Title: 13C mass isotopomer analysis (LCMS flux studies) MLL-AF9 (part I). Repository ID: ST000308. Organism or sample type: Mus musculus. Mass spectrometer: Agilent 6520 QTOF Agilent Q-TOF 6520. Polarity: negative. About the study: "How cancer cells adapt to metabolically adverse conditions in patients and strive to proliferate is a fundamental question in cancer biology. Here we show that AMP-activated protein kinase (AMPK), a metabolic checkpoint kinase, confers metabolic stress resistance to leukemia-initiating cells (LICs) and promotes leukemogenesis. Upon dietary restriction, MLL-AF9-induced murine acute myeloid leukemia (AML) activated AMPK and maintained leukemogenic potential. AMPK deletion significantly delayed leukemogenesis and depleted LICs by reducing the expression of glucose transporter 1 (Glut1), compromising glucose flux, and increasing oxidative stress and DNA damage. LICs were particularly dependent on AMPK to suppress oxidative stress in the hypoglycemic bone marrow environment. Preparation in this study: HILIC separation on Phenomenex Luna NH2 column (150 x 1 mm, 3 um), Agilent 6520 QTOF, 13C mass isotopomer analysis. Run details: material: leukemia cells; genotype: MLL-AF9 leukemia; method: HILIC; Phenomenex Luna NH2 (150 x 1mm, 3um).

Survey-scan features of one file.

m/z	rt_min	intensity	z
425.058	27.48	1.5e3	-
820.569	27.51	1.3e3	-
471.761	27.53	1.7e3	-
978.518	27.53	1.3e3	-
249.972	27.53	1.3e3	-
165.041	27.54	1.2e3	-
459.070	27.56	2.4e3	-
561.252	27.56	1.3e3	-
599.108	27.58	5.0e3	1
607.056	27.58	3.9e3	1
617.120	27.58	3.8e3	1
479.101	27.59	6.1e3	1
621.116	27.59	2.5e3	1
619.129	27.59	2.1e3	1
782.494	27.59	1.8e3	-
174.956	27.59	1.7e3	-
421.098	27.59	1.5e3	-
121.030	27.59	1.3e3	-
853.135	27.59	1.2e3	-
419.082	27.61	5.6e3	1
818.472	27.61	3.4e3	1
543.111	27.61	3.0e3	-
345.082	27.61	2.9e3	-
473.081	27.61	1.5e3	-
798.513	27.61	1.4e3	-
650.143	27.61	1.2e3	-
265.146	27.63	3.2e3	-
633.484	27.63	2.3e3	1
623.104	27.63	1.8e3	-
326.035	27.63	1.7e3	-
173.956	27.63	1.6e3	-
659.500	27.63	1.4e3	1
347.090	27.63	1.3e3	-
979.518	27.63	1.2e3	1
399.051	27.64	5.6e3	-
763.521	27.64	4.3e3	-
713.062	27.64	3.3e3	1
423.094	27.64	1.9e3	-
731.087	27.64	1.5e3	-
405.030	27.64	1.4e3	-
466.132	27.66	5.6e3	-
311.167	27.66	5.5e3	-
649.470	27.66	2.1e3	-
456.237	27.66	1.5e3	-
405.035	27.66	1.2e3	-
787.081	27.66	1.2e3	-
658.102	27.68	2.2e3	-
119.033	27.69	3.8e3	-
503.094	27.69	3.0e3	-
445.223	27.69	2.8e3	-
725.451	27.69	2.7e3	-
892.487	27.69	2.5e3	1
673.125	27.69	1.9e3	-
597.099	27.69	1.7e3	-
648.467	27.71	4.2e3	-
748.513	27.71	1.8e3	-
400.052	27.71	1.6e3	-
473.096	27.71	1.4e3	-
463.278	27.71	1.4e3	-
671.140	27.73	2.5e3	1
330.914	27.73	1.5e3	-
545.121	27.73	1.2e3	-
419.255	27.73	1.2e3	-
268.156	27.73	1.2e3	-
751.460	27.74	2.3e3	-
788.204	27.74	1.6e3	-
136.890	27.74	1.4e3	-
959.018	27.76	6.1e3	2
613.159	27.76	4.9e3	1
312.171	27.76	1.2e3	-
173.957	27.78	1.5e3	-
726.442	27.78	1.5e3	-
193.052	27.79	1.2e3	-
960.021	27.81	2.0e3	-
832.510	27.81	1.3e3	-
503.268	27.81	1.2e3	-
437.266	27.83	1.7e3	-
851.139	27.83	1.6e3	-
913.486	27.83	1.5e3	-
343.085	27.84	2.4e3	1
945.515	27.84	2.1e3	2
869.490	27.84	1.7e3	-
419.251	27.84	1.5e3	-
585.106	27.84	1.2e3	-
848.557	27.86	6.2e3	-
791.168	27.86	2.3e3	-
884.462	27.86	1.4e3	-
174.058	27.88	1.2e3	-
870.490	27.89	2.0e3	-
249.973	27.89	1.4e3	-
763.170	27.89	1.3e3	1
838.548	27.93	3.5e3	-
868.487	27.93	3.2e3	-
176.044	27.93	1.5e3	-
729.113	27.96	6.0e3	-
805.982	27.96	3.7e3	-
468.236	27.96	1.3e3	-
667.158	27.96	1.2e3	-
651.131	27.98	1.5e3	-
581.094	27.99	2.6e3	1
236.177	27.99	1.5e3	-
730.114	28.01	2.9e3	1
540.140	28.01	2.5e3	-
419.253	28.01	1.6e3	-
728.115	28.03	4.6e3	-
744.164	28.03	1.5e3	1
284.266	28.03	1.2e3	-
741.168	28.04	4.7e3	1
719.175	28.04	4.4e3	-
544.145	28.04	1.9e3	-
789.079	28.04	1.8e3	-
808.510	28.06	2.8e3	1
860.463	28.06	2.5e3	-
529.079	28.06	1.6e3	-
777.540	28.06	1.6e3	-
330.976	28.06	1.2e3	-
541.161	28.08	5.0e3	1
823.551	28.08	4.5e3	-
581.107	28.08	2.8e3	-
853.543	28.08	2.5e3	-
525.107	28.08	1.8e3	-
737.177	28.09	5.1e3	1
543.138	28.09	4.0e3	1
834.121	28.09	3.1e3	-
743.164	28.09	3.1e3	-
721.175	28.09	1.7e3	-
227.202	28.09	1.3e3	-
835.118	28.11	3.8e3	1
846.490	28.11	3.3e3	-
778.150	28.13	4.5e3	-
545.128	28.13	2.0e3	1
852.138	28.13	1.4e3	-
833.120	28.14	4.8e3	-
793.180	28.14	3.0e3	-
854.545	28.14	1.8e3	1
853.133	28.14	1.3e3	-
845.493	28.18	3.1e3	-
720.175	28.18	2.7e3	-
716.510	28.19	1.4e3	-
779.149	28.21	1.5e3	-
805.985	28.23	5.0e3	-
791.190	28.23	2.9e3	-
121.033	28.23	1.2e3	-
739.181	28.26	3.1e3	-
466.132	28.28	3.7e3	-
851.556	28.28	1.8e3	-
853.143	28.28	1.4e3	1
594.149	28.28	1.2e3	-
733.216	28.29	5.3e3	1
826.547	28.29	1.6e3	-
593.157	28.33	4.1e3	1
345.084	28.33	2.0e3	-
592.403	28.33	1.5e3	-
268.153	28.33	1.5e3	-
456.236	28.33	1.5e3	-
740.184	28.36	1.7e3	-
744.540	28.36	1.3e3	-
804.550	28.36	1.2e3	-
211.078	28.38	1.8e3	-
825.546	28.39	4.7e3	-
271.155	28.39	2.0e3	-
603.230	28.39	1.4e3	-
543.100	28.39	1.4e3	-
879.558	28.43	2.2e3	1
862.220	28.43	1.4e3	-
613.159	28.43	1.3e3	-
763.172	28.44	1.5e3	1
815.192	28.44	1.3e3	-
463.142	28.46	4.3e3	1
741.178	28.46	1.8e3	-
487.284	28.46	1.3e3	-
330.918	28.46	1.3e3	-
662.223	28.48	3.6e3	-
583.199	28.48	1.5e3	1
121.029	28.49	1.3e3	-
467.127	28.53	1.9e3	-
794.183	28.53	1.8e3	-
874.583	28.53	1.6e3	-
725.486	28.53	1.5e3	-
844.599	28.53	1.4e3	-
249.975	28.53	1.3e3	-
795.185	28.54	1.6e3	-
195.809	28.54	1.2e3	-
897.584	28.54	1.2e3	1
851.164	28.56	3.3e3	1
910.141	28.56	2.2e3	-
326.036	28.56	1.7e3	-
471.258	28.56	1.4e3	-
525.139	28.56	1.2e3	-
873.579	28.58	3.8e3	-
721.210	28.58	1.3e3	-
261.055	28.58	1.3e3	-
907.139	28.59	4.3e3	-
802.570	28.59	2.4e3	-
875.567	28.59	2.3e3	-
653.121	28.59	1.8e3	-
801.132	28.59	1.4e3	-
347.089	28.59	1.2e3	-
850.172	28.61	5.8e3	-
774.529	28.61	4.4e3	-
861.222	28.61	3.2e3	-
912.567	28.61	3.2e3	-
591.401	28.63	3.3e3	-
265.147	28.63	2.9e3	-
725.495	28.63	1.8e3	-
236.175	28.63	1.6e3	-
582.076	28.63	1.5e3	-
909.141	28.64	3.8e3	-
331.266	28.64	3.1e3	-
911.141	28.64	1.7e3	-
423.090	28.64	1.5e3	-
807.235	28.64	1.4e3	-
876.567	28.64	1.3e3	-
808.235	28.64	1.2e3	-
911.564	28.66	5.7e3	-
649.136	28.66	5.0e3	-
908.140	28.66	3.1e3	-
863.222	28.66	3.0e3	1
580.078	28.66	2.6e3	-
737.201	28.66	1.2e3	-
862.225	28.68	2.7e3	-
274.051	28.68	1.5e3	-
651.137	28.69	3.7e3	1
581.074	28.69	3.3e3	-
293.175	28.69	2.7e3	-
271.156	28.69	2.1e3	-
593.129	28.69	1.8e3	-
617.150	28.69	1.4e3	-
803.133	28.69	1.3e3	-
913.242	28.71	3.8e3	-
392.290	28.71	3.6e3	-
650.137	28.71	3.1e3	-
325.183	28.71	2.6e3	-
915.243	28.71	1.9e3	-
777.553	28.73	3.6e3	-
466.125	28.73	3.3e3	-
370.242	28.73	3.3e3	-
931.489	28.73	1.6e3	-
227.200	28.73	1.5e3	-
525.133	28.73	1.3e3	-
870.500	28.74	1.3e3	-
579.076	28.76	5.8e3	-
689.494	28.76	3.8e3	-
815.558	28.76	2.4e3	1
653.114	28.76	1.5e3	-
667.173	28.76	1.4e3	-
662.207	28.78	1.2e3	-
446.236	28.79	1.8e3	-
504.096	28.79	1.5e3	1
720.219	28.81	3.3e3	1
666.187	28.81	2.3e3	-
766.530	28.81	2.1e3	-
723.196	28.81	1.6e3	1
667.180	28.84	1.6e3	-
653.105	28.84	1.4e3	-
719.217	28.86	5.9e3	-
912.259	28.86	1.7e3	-
931.993	28.86	1.5e3	-
722.200	28.88	2.3e3	-
445.233	28.89	4.9e3	-
407.155	28.89	1.6e3	-
718.533	28.89	1.2e3	-
466.135	28.91	3.5e3	-
772.533	28.93	4.5e3	1
932.493	28.93	1.3e3	2
407.152	28.94	2.1e3	-
725.494	28.94	1.6e3	-
922.190	28.94	1.5e3	-
444.240	28.96	3.4e3	-
804.565	28.96	2.0e3	1
1047.211	28.96	1.3e3	-
673.249	28.98	3.9e3	1
766.532	28.98	2.2e3	-
297.149	28.98	1.9e3	-
417.320	28.99	5.7e3	1
855.275	29.03	3.8e3	-
345.085	29.03	2.9e3	-
778.553	29.03	2.4e3	-
466.124	29.04	2.9e3	-
466.169	29.04	2.1e3	-
1045.209	29.04	1.2e3	-
617.417	29.06	4.3e3	-
798.543	29.06	1.6e3	-
261.057	29.06	1.4e3	-
257.924	29.06	1.2e3	-
856.280	29.08	2.1e3	-
811.961	29.08	1.6e3	-
423.091	29.08	1.5e3	-
281.247	29.08	1.2e3	-
915.586	29.09	3.8e3	-
769.535	29.11	3.8e3	-
750.535	29.11	2.3e3	-
830.440	29.11	1.9e3	2
618.423	29.11	1.8e3	-
923.189	29.11	1.7e3	-
890.610	29.11	1.4e3	-
829.951	29.11	1.2e3	-
735.233	29.13	1.5e3	-
922.195	29.13	1.4e3	-
330.974	29.13	1.3e3	-
700.500	29.14	1.5e3	-
857.283	29.16	1.3e3	1
1028.197	29.18	3.8e3	-
798.536	29.18	1.6e3	-
680.468	29.18	1.4e3	-
716.513	29.19	3.0e3	-
773.538	29.19	2.3e3	-
676.496	29.19	1.3e3	-
973.218	29.19	1.2e3	-
326.034	29.21	2.6e3	-
1027.196	29.23	4.7e3	-
1029.195	29.23	4.3e3	1
914.243	29.23	2.7e3	-
232.925	29.23	1.3e3	-
981.149	29.24	1.3e3	-
854.516	29.24	1.2e3	1
678.472	29.26	2.9e3	-
465.165	29.28	5.6e3	-
771.199	29.28	4.2e3	1
981.276	29.28	2.0e3	1
750.534	29.29	1.9e3	-
561.318	29.29	1.5e3	-
211.078	29.29	1.4e3	-
983.158	29.29	1.3e3	-
339.201	29.31	1.3e3	-
798.546	29.33	1.7e3	-
679.476	29.33	1.7e3	-
725.503	29.33	1.3e3	-
773.181	29.34	3.3e3	-
921.191	29.34	2.1e3	-
248.043	29.34	1.2e3	-
769.194	29.36	4.5e3	1
479.174	29.36	1.7e3	1
983.276	29.36	1.4e3	1
677.495	29.36	1.2e3	-
643.433	29.38	3.4e3	1
717.509	29.38	1.2e3	-
680.472	29.39	1.5e3	-
211.076	29.41	1.3e3	-
796.302	29.41	1.2e3	-
674.482	29.46	1.5e3	-
846.615	29.46	1.3e3	-
256.236	29.49	1.3e3	-
236.179	29.49	1.3e3	-
785.244	29.53	2.4e3	-
739.207	29.53	1.9e3	-
737.207	29.54	2.2e3	-
121.030	29.54	1.7e3	-
444.234	29.54	1.5e3	-
677.499	29.56	1.3e3	-
639.208	29.56	1.3e3	-
846.600	29.59	1.5e3	-
603.298	29.59	1.3e3	-
738.210	29.61	1.5e3	-
366.267	29.61	1.3e3	-
786.246	29.61	1.3e3	-
937.496	29.63	1.6e3	-
921.524	29.64	3.4e3	-
325.183	29.64	2.1e3	1
271.155	29.64	1.3e3	-
330.977	29.64	1.2e3	-
783.246	29.66	3.7e3	1
888.612	29.66	2.5e3	-
176.044	29.66	1.7e3	-
268.154	29.68	1.3e3	-
922.528	29.69	1.9e3	1
852.506	29.69	1.5e3	-
249.973	29.71	1.7e3	-
365.263	29.73	4.3e3	-
329.287	29.74	4.6e3	1
867.578	29.74	1.7e3	-
445.229	29.74	1.3e3	-
345.091	29.76	2.1e3	-
286.100	29.76	1.3e3	-
572.480	29.78	1.9e3	-
297.152	29.79	1.8e3	-
796.310	29.81	2.1e3	-
274.050	29.81	1.2e3	-
846.588	29.83	1.5e3	-
862.619	29.83	1.4e3	-
227.198	29.84	1.6e3	-
289.057	29.86	3.0e3	1
678.474	29.88	2.5e3	-
856.295	29.88	1.3e3	-
846.568	29.89	1.6e3	-
1043.247	29.89	1.2e3	-
795.309	29.91	5.2e3	-
705.992	29.91	1.9e3	-
772.507	29.91	1.6e3	-
330.977	29.93	1.2e3	-
1041.249	29.94	1.3e3	-
519.258	29.96	1.5e3	-
325.180	29.99	2.1e3	-
599.542	30.01	2.9e3	-
538.519	30.03	3.3e3	-
227.200	30.03	1.5e3	-
862.624	30.04	1.5e3	-
762.555	30.06	2.8e3	-
742.529	30.06	2.4e3	-
325.183	30.06	2.3e3	-
